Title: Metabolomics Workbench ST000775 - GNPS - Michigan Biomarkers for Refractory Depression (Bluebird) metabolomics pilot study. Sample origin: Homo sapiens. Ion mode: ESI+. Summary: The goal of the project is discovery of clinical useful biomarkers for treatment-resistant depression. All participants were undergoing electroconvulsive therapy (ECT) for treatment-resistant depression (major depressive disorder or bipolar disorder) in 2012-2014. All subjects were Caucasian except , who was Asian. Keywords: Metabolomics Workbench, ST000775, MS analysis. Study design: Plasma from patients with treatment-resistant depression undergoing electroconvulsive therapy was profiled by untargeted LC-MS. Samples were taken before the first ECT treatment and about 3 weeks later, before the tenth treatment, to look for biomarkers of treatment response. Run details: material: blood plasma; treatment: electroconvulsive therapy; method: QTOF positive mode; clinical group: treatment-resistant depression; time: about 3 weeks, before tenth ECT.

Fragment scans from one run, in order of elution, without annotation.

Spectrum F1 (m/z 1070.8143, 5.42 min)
peaks = [(1070.8123,100.0),(680.3900,7.3),(720.5276,7.0),(727.5407,6.8),(704.5422,6.6),(720.5555,4.5),(429.3861,3.9),(721.0579,3.4),(1039.6108,3.0),(518.4728,2.9),(679.3834,2.7),(725.5615,2.5),(723.5443,2.5),(700.4910,2.5),(664.4467,2.4),(1052.7371,2.0),(1010.3885,2.0),(861.4778,1.8),(728.5023,1.7),(726.4771,1.7),(724.5422,1.7),(723.5738,1.7)]

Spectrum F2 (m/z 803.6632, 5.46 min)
peaks = [(803.6616,100.0),(184.0732,24.6),(704.5235,15.5),(786.5060,8.4),(743.4763,2.6),(350.1713,2.6),(185.0770,1.7),(568.3377,1.5),(744.4625,0.8),(219.1743,0.7),(186.0779,0.6),(684.4047,0.6),(785.6441,0.5)]

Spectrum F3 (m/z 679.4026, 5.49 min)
peaks = [(184.0737,100.0),(59.0625,66.6),(185.0750,24.3),(621.3527,21.9),(186.0776,10.2)]

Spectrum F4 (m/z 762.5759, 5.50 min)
peaks = [(704.5237,100.0),(762.5729,22.8),(184.0736,19.4)]

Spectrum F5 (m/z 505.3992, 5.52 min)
peaks = [(59.0624,100.0),(445.3677,30.4),(463.3917,9.8),(411.0401,7.4),(464.3386,5.9),(432.3679,5.7),(59.0831,2.8),(195.0429,2.5)]

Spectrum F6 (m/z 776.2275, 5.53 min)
peaks = [(776.2360,100.0),(184.0725,69.5),(371.1019,44.1),(355.0695,41.0),(429.0892,25.2),(445.1204,24.7),(741.1998,18.7),(341.0165,18.3),(503.1043,13.5),(185.0774,12.8),(281.0528,12.8),(297.0822,6.9),(223.0655,6.4),(519.1320,6.0),(774.1232,5.3),(389.1081,5.3),(266.9970,4.7),(717.4555,4.4),(415.0307,4.1),(186.0768,4.0),(593.4567,3.7),(503.1411,3.6)]

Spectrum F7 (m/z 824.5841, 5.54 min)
peaks = [(824.5738,100.0),(766.5358,88.2),(184.0741,22.7),(764.4717,3.8),(765.5843,2.5),(496.3346,2.4)]

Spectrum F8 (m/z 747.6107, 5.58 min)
peaks = [(689.5597,100.0),(747.6044,44.1),(184.0723,43.6),(729.5958,2.2)]

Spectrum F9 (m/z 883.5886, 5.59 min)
peaks = [(689.5576,100.0),(184.0721,20.5),(883.5895,19.1),(825.5798,2.4)]

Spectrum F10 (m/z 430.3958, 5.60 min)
peaks = [(165.0911,100.0),(166.0945,53.0),(163.1110,18.7),(205.1232,13.7),(177.0898,13.6),(412.3641,13.3),(402.3444,13.2),(164.1155,11.9),(191.1060,11.5),(206.1243,11.1),(149.0967,10.4),(178.0954,8.9),(192.1100,8.3),(220.1438,7.9),(219.1373,7.3),(137.0958,5.9),(187.1127,5.6),(374.3138,5.1),(304.2355,5.1),(150.0989,5.1),(233.1542,5.0),(175.1136,4.6)]

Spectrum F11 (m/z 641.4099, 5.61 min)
peaks = [(195.0357,100.0),(371.0567,21.9),(389.0665,13.1),(565.0875,8.5),(116.9679,7.4),(253.0896,6.7),(624.3204,6.3),(641.4111,3.5),(565.1045,2.3)]

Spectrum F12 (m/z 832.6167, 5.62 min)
peaks = [(774.5657,100.0),(184.0731,24.9),(687.4819,6.5),(647.4510,5.4),(733.5515,2.7),(607.4070,2.5),(550.3437,2.4),(732.5101,2.2)]

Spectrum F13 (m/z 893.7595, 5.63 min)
peaks = [(616.5300,100.0),(614.5230,50.9),(615.5302,46.7),(429.3695,38.2),(613.5290,27.5),(876.5527,26.9),(753.5273,14.5),(776.5175,11.1),(893.7687,10.3),(876.5928,9.4),(835.6036,8.4),(796.5728,7.2),(752.5403,7.0),(430.3824,4.9),(165.0932,4.7),(184.0697,4.4),(329.3112,4.0),(328.2965,3.9),(621.5090,3.6),(327.2864,3.6),(165.1032,3.3),(430.3510,2.3)]

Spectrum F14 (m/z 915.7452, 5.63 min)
peaks = [(469.3669,100.0),(721.5826,52.9),(915.7323,17.7),(753.5249,15.2),(469.3305,13.2),(720.5803,11.2),(184.0785,8.6),(452.3898,7.4),(451.3587,6.6),(730.5443,6.6),(857.5936,6.1),(855.5031,5.1),(719.5729,4.7),(766.4469,3.8),(752.5461,3.8),(721.4747,3.7),(451.3877,3.7),(429.3839,2.9)]

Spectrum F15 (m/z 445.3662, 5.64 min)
peaks = [(445.3654,100.0),(417.3751,15.0),(307.3008,12.9),(139.0757,12.5),(289.2876,11.7),(427.3579,10.5),(428.3662,7.8),(399.3639,6.1),(165.0907,5.0),(193.0865,4.5),(135.1170,3.5),(165.0576,3.4),(291.2044,3.0),(385.3486,2.9),(403.3507,2.8),(81.0706,2.6),(203.1061,2.5),(151.0740,2.4),(95.0881,2.3),(83.0878,2.2),(57.0720,2.1),(69.0712,2.0)]

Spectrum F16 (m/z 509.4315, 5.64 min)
peaks = [(509.4290,100.0),(451.3820,46.7),(59.0631,44.8),(409.3324,15.6),(151.0779,5.8),(179.1049,4.5),(409.3517,3.4),(329.3161,3.0),(275.1968,2.8),(265.1863,2.7),(177.0932,2.2),(57.0715,2.1),(307.2193,2.0),(303.2471,1.9),(165.0834,1.8),(247.1621,1.7),(223.1280,1.7),(167.0663,1.4),(405.3695,1.1)]

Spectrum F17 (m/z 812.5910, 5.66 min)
peaks = [(754.5383,100.0),(812.5885,24.6),(184.0730,15.2)]

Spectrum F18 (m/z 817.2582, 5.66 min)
peaks = [(730.5339,100.0),(817.2609,85.3),(754.5254,27.6),(184.0733,24.0),(800.5117,19.3),(219.1745,15.5),(759.5792,15.3),(758.5752,11.0),(179.1099,7.5),(371.0619,7.3),(429.1262,6.1),(804.5305,4.8),(802.5446,4.7),(800.5643,4.7),(753.5485,4.6),(318.1737,4.5),(59.0599,4.3),(470.2428,3.6),(195.0341,3.5),(758.5447,3.5),(759.5518,3.5),(731.6140,3.4)]

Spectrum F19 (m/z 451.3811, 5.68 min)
peaks = [(451.3799,100.0),(409.3320,62.0),(165.0928,29.0),(391.3247,24.2),(177.0901,21.7),(307.2327,18.5),(151.0757,18.4),(265.1809,14.2),(279.2013,11.1),(373.3067,10.0),(293.2145,10.0),(163.0787,9.7),(229.1561,9.4),(335.2639,8.8),(355.3029,8.7),(205.1268,8.6),(59.0639,8.6),(71.0874,8.5),(85.1021,8.4),(219.1364,7.0),(321.2503,6.9),(215.1372,6.7)]

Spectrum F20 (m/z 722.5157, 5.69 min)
peaks = [(184.0717,100.0),(664.5165,37.0),(185.0808,23.2),(186.0780,15.2),(313.2771,4.0),(59.0621,3.9),(123.1169,3.7),(532.3082,2.6),(100.1232,2.2)]

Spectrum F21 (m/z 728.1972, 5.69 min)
peaks = [(184.0734,100.0),(725.5638,7.3),(185.0766,7.1),(726.2020,4.7),(703.5693,4.6),(710.5538,3.1),(86.0980,2.7),(666.5069,2.0)]

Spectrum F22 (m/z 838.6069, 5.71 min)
peaks = [(780.5535,100.0),(838.6025,19.7),(184.0735,13.0)]

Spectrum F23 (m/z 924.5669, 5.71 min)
peaks = [(730.5370,100.0),(924.5625,27.1),(184.0730,11.5)]

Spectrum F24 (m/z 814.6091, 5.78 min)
peaks = [(756.5515,100.0),(814.6044,16.1),(184.0737,15.6)]

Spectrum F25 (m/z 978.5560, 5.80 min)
peaks = [(195.0349,100.0),(978.5526,53.6),(784.5820,11.7),(780.5645,8.3),(116.9669,7.5),(918.4929,6.2),(780.5419,4.8),(784.5274,3.8),(184.0710,3.7),(611.5422,3.4),(783.5584,2.9),(756.5558,2.8),(956.1866,2.1)]

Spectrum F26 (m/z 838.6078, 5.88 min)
peaks = [(780.5537,100.0),(838.6082,14.6),(184.0734,13.1)]

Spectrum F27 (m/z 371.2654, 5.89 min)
peaks = [(371.2635,100.0),(362.2589,41.2),(162.9454,25.6),(264.2727,21.1),(118.9182,12.3),(354.3771,10.4),(268.2661,7.9),(240.0290,5.3),(336.3521,3.8),(86.0933,3.2),(136.9268,2.8),(353.3272,2.6),(82.0625,2.5),(136.9325,2.4),(239.1486,2.1),(222.0154,2.0)]

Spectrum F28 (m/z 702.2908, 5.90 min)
peaks = [(184.0722,100.0),(185.0712,8.8),(371.1070,8.8),(341.0124,4.2)]

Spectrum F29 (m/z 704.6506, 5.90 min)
peaks = [(184.0724,100.0),(185.0748,41.7),(686.5668,17.6),(702.3246,9.0),(124.9994,8.9),(184.9623,7.8),(86.0967,4.1),(184.8492,4.0)]

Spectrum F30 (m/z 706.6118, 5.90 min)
peaks = [(184.0727,100.0),(185.0758,45.2),(186.0770,37.0),(187.0804,6.3),(688.5745,5.3),(124.9981,2.7)]

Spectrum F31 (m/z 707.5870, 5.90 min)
peaks = [(707.5845,100.0),(184.0722,23.7),(186.0775,12.3),(185.0743,11.4),(187.0804,3.3),(689.5801,1.0),(124.9978,0.6),(188.0809,0.6),(127.0020,0.5),(86.0963,0.5)]

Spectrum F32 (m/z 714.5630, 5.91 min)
peaks = [(703.5726,100.0),(573.4873,60.8),(666.4820,42.7),(184.0723,39.6),(542.4957,27.9),(704.5702,4.2),(520.5123,3.1),(502.5075,3.0),(703.6348,2.5),(704.6014,2.2)]

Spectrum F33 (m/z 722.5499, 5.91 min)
peaks = [(722.5498,100.0),(520.5105,10.3),(502.4956,9.0),(693.0154,7.3),(682.4561,2.9),(280.2668,2.4),(462.8044,2.3),(184.0735,2.2),(656.4493,1.8),(652.4388,1.8),(503.4965,1.6),(693.5228,1.6),(346.0162,1.1),(720.2271,1.0),(693.0499,0.9),(631.0250,0.8),(682.4364,0.7),(638.4158,0.7),(86.0981,0.7),(264.2659,0.6),(503.5200,0.6),(521.5070,0.5)]

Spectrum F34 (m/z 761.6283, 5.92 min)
peaks = [(703.5750,100.0),(184.0731,31.7),(761.6194,12.8)]

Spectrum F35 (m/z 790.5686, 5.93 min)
peaks = [(184.0725,100.0),(782.5700,61.0),(783.5714,34.1),(781.5642,32.4),(780.5555,32.2),(607.4636,15.1),(703.5726,11.5),(185.0723,10.9),(757.5443,8.2),(732.5374,7.5),(731.4878,6.5),(778.5433,5.1),(731.4325,5.0),(607.4866,4.9),(649.5187,4.8),(186.0799,4.6),(605.5516,4.5),(756.5534,4.3),(756.5769,3.4),(124.9983,3.1),(731.4576,3.1),(703.6005,3.0)]

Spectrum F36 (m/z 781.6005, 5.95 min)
peaks = [(184.0739,100.0),(185.0767,30.7),(779.0519,10.5),(125.0001,5.0),(86.0976,2.2)]

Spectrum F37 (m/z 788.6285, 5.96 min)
peaks = [(788.6249,100.0),(184.0737,23.6),(647.5032,11.8),(603.5345,7.1),(730.5361,4.7),(780.5531,1.5),(728.5180,1.4),(770.6194,1.1),(786.0881,0.6),(125.0007,0.5)]

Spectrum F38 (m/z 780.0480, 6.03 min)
peaks = [(184.0732,100.0),(596.4775,6.9),(720.4539,4.5),(778.5325,2.8),(124.9997,2.5),(597.4739,2.4),(778.0613,2.0)]

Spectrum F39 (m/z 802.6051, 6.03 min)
peaks = [(744.5544,100.0),(184.0731,18.7),(743.4611,10.9),(619.4680,8.8),(219.1740,5.1),(220.1778,2.3)]

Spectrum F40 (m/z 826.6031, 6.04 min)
peaks = [(768.5549,100.0),(184.0736,32.3),(627.5301,8.0),(808.5700,4.2),(767.5546,3.3),(728.5153,3.3),(544.3210,2.7),(643.4964,2.6),(627.4996,2.4),(739.4741,2.2)]

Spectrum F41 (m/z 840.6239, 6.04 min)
peaks = [(782.5685,100.0),(840.6196,18.2),(184.0734,12.6)]

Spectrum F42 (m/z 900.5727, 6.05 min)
peaks = [(706.5393,100.0),(900.5699,27.2),(184.0731,13.0)]

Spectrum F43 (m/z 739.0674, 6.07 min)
peaks = [(598.4910,100.0),(597.4849,99.5),(726.5624,31.8),(725.5531,29.2),(680.5009,18.2),(313.2741,17.4),(556.5117,9.3),(666.4908,7.7),(692.5099,6.2),(569.5102,6.0),(666.4692,5.4),(693.4976,4.6),(692.4941,4.4),(184.0711,4.3),(543.5142,4.2),(523.4590,4.1),(450.3026,4.1),(542.4992,3.7),(542.4650,3.4),(737.2279,3.1),(726.5273,3.1),(667.4868,3.1)]

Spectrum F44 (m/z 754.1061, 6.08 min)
peaks = [(695.4623,100.0),(571.4694,72.0),(549.4881,26.3),(146.9821,14.2),(694.5060,4.5),(751.5734,4.1),(184.0742,4.0),(752.1182,3.7),(565.5206,3.7),(570.5104,3.7),(752.5787,3.4)]

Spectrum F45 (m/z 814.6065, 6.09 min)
peaks = [(756.5554,100.0),(184.0737,16.2),(629.5426,5.7),(754.5414,4.3),(673.5193,2.5)]

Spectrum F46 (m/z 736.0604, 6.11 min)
peaks = [(184.0732,100.0),(185.0774,37.6),(186.0767,33.4),(732.5515,21.3),(124.9993,4.7),(187.0821,4.7),(736.0510,3.8),(86.0984,2.9),(166.0616,2.5),(733.1945,2.3),(496.3318,2.1),(127.0039,2.1)]

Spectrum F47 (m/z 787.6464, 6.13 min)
peaks = [(729.5927,100.0),(184.0730,52.2),(727.5759,13.0),(185.0774,5.5),(727.5991,5.2),(668.4932,3.8),(728.4548,3.7),(785.0568,2.8),(604.5061,2.3),(429.3860,2.2)]

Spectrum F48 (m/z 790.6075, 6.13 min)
peaks = [(732.5526,100.0),(184.0736,17.6),(790.6053,16.4),(369.3523,4.1)]

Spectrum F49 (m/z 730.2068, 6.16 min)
peaks = [(184.0737,100.0),(185.0770,10.4),(727.5745,4.0),(712.5839,2.6),(124.9998,2.0)]

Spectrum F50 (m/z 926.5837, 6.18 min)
peaks = [(732.5551,100.0),(926.5836,23.7),(184.0737,10.8)]

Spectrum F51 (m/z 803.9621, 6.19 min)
peaks = [(184.0730,100.0),(783.5720,85.0),(782.5697,74.7),(784.5802,29.7),(185.0769,11.4),(621.4845,9.7),(745.4833,9.5),(745.5579,3.8)]

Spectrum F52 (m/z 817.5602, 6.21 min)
peaks = [(759.5744,100.0),(184.0728,20.1),(806.5644,9.0),(758.5707,8.9),(808.5755,2.8),(185.0770,2.6),(809.5836,2.5),(807.5760,2.3)]

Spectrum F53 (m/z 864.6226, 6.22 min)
peaks = [(806.5695,100.0),(864.6146,19.2),(184.0732,12.1)]

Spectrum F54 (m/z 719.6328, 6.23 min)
peaks = [(184.0739,100.0),(185.0770,35.1),(186.0781,14.3),(701.5875,5.7),(717.2938,2.7),(125.0004,2.5)]

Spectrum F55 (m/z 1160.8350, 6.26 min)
peaks = [(782.5693,100.0),(758.5698,79.9),(780.5536,64.9),(804.5521,34.8),(781.5527,33.6),(1160.8506,27.0),(805.5637,19.1),(759.5734,18.4),(184.0736,15.0),(783.5722,12.9),(745.4814,3.4),(784.5880,3.1),(721.4801,2.8),(621.4823,2.8),(760.5744,2.4)]

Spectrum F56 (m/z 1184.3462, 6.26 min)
peaks = [(804.5569,100.0),(1184.3447,56.3),(782.5855,35.1),(782.5527,15.6),(782.5715,15.2),(805.5485,14.9),(794.5897,10.8),(184.0730,10.3),(745.4700,9.9),(793.5884,9.9),(792.5878,8.2),(780.5166,7.8),(758.5905,7.1),(783.6024,6.5),(761.5610,6.4),(745.4921,6.4),(805.5737,6.3),(828.5923,6.0),(758.5596,5.9),(781.5654,5.9),(758.5386,4.8),(621.4829,4.4)]

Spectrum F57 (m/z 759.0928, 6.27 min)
peaks = [(184.0740,100.0),(185.0762,16.9),(125.0006,12.2),(757.1446,6.0),(756.1403,5.8),(184.9638,5.6),(86.0981,5.1),(496.3403,4.4),(184.8509,3.3),(166.0634,2.4)]

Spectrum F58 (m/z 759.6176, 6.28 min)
peaks = [(184.0735,100.0),(185.0758,34.9),(757.1433,20.7),(125.0003,10.4),(184.9630,6.7),(497.3441,5.9),(184.8510,5.1),(496.3395,4.3),(86.0977,4.3),(576.5064,3.8),(184.8655,3.1),(503.3317,2.8),(166.0631,2.2)]

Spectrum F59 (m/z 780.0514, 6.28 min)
peaks = [(759.5745,100.0),(758.5706,68.6),(184.0738,59.7),(760.5778,52.2),(185.0767,9.2),(721.4785,6.7),(597.4838,5.3),(761.5826,2.4)]

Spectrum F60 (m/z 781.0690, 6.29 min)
peaks = [(184.0733,100.0),(760.5719,55.4),(759.5756,53.7),(721.4881,49.7),(597.4869,43.1),(761.5836,38.6),(758.5701,26.6),(722.4838,24.1),(575.5062,15.5),(598.4863,15.4),(185.0773,10.9),(598.5097,10.1),(146.9833,9.5),(758.6019,7.0),(621.4849,6.9),(762.5829,6.6),(576.5145,5.4),(186.0765,5.3),(722.5163,5.1),(761.5445,5.0),(745.4584,3.4),(478.3291,3.3)]

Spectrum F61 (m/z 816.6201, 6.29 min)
peaks = [(758.5695,100.0),(816.6132,16.5),(184.0734,15.5)]

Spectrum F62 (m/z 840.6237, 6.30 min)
peaks = [(782.5715,100.0),(840.6223,15.3),(184.0733,13.4)]

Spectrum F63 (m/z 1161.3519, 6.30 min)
peaks = [(782.5688,100.0),(758.5655,58.0),(780.5541,19.2),(783.5768,18.2),(759.5700,14.7),(781.5546,14.1),(1161.3407,11.1),(805.5558,10.2),(804.5483,10.1),(184.0725,10.0),(806.5587,5.2),(760.5820,2.9)]
